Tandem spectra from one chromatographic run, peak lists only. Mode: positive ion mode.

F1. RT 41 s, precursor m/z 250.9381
	[62.927,31]
	[64.046,25]
	[66.939,29]
	[104.994,36]
	[116.144,35]
	[125.872,31]
	[149.023,58]
	[152.020,29]
	[163.134,31]
	[167.084,38]
	[181.132,33]
	[193.049,100]
	[195.080,70]
	[223.074,58]

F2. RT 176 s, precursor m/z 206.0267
	[151.992,100]
	[153.000,61]
	[164.107,47]
	[206.027,37]

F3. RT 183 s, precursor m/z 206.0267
	[151.992,100]
	[153.000,57]
	[164.106,86]
	[206.026,40]

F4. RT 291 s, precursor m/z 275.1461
	[257.136,100]
	[275.147,85]

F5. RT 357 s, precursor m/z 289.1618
	[257.135,78]
	[271.151,92]
	[289.162,100]

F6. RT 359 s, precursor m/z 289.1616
	[257.136,41]
	[271.151,100]
	[289.162,94]

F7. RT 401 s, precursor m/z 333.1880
	[315.177,100]
	[316.181,13]
	[333.188,59]

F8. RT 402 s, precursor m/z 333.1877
	[315.177,100]
	[316.181,14]
	[333.188,57]

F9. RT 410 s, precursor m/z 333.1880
	[315.177,100]
	[316.181,12]
	[333.188,60]

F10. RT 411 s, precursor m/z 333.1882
	[315.177,100]
	[316.181,11]
	[333.188,61]

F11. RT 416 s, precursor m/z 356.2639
	[61.050,4]
	[71.918,4]
	[76.101,5]
	[83.048,9]
	[97.064,5]
	[101.059,100]
	[115.074,16]
	[146.940,5]
	[159.100,7]
	[167.841,5]
	[178.197,5]
	[242.837,5]
	[260.245,5]
	[274.869,5]
	[298.177,6]

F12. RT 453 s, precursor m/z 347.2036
	[315.177,100]
	[329.193,89]
	[347.203,75]

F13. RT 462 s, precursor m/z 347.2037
	[315.177,100]
	[329.193,62]
	[347.204,59]

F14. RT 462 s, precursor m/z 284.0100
	[114.091,5]
	[175.099,53]
	[203.094,13]
	[256.015,52]
	[268.986,100]
	[284.010,53]

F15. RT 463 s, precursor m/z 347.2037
	[315.177,100]
	[329.193,61]
	[347.203,58]

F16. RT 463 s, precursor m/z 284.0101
	[175.099,51]
	[203.094,13]
	[256.015,53]
	[268.986,100]
	[284.010,53]

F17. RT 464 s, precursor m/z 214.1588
	[158.049,11]
	[179.106,1]
	[196.133,11]
	[199.135,1]
	[214.159,100]

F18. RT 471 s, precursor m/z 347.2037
	[315.178,11]
	[329.193,100]
	[347.204,57]

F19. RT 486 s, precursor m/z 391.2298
	[373.219,100]
	[374.223,17]
	[391.230,45]

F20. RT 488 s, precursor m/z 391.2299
	[373.219,100]
	[374.223,17]
	[391.230,45]

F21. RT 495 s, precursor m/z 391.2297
	[373.219,100]
	[374.223,17]
	[391.230,44]

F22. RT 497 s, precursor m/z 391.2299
	[373.219,100]
	[374.222,17]
	[391.229,43]

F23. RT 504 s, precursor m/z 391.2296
	[373.219,100]
	[374.223,17]
	[391.230,44]

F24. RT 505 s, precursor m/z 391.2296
	[373.219,100]
	[374.223,17]
	[391.230,43]

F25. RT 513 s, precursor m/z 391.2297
	[373.219,100]
	[374.223,17]
	[391.230,43]

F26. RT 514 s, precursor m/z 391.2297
	[373.219,100]
	[374.223,16]
	[391.230,43]

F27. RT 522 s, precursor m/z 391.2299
	[373.219,100]
	[374.222,15]
	[391.230,44]

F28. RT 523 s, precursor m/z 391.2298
	[373.219,100]
	[374.222,15]
	[391.230,44]

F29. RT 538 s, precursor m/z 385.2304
	[171.099,18]
	[194.115,100]
	[214.105,56]

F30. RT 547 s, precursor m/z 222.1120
	[108.044,4]
	[109.052,9]
	[110.059,9]
	[134.096,19]
	[137.059,5]
	[145.064,4]
	[150.091,9]
	[152.070,6]
	[161.083,5]
	[162.091,55]
	[176.106,92]
	[178.086,72]
	[180.101,88]
	[189.078,4]
	[194.117,5]
	[204.101,34]
	[222.110,100]

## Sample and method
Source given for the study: environmental samples
Acquired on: Q Exactive
Preparation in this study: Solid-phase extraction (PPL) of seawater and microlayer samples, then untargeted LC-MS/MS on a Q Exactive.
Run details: extract: solid-phase extraction (PPL); setting: seaspray mesocosm; material: filter
Study: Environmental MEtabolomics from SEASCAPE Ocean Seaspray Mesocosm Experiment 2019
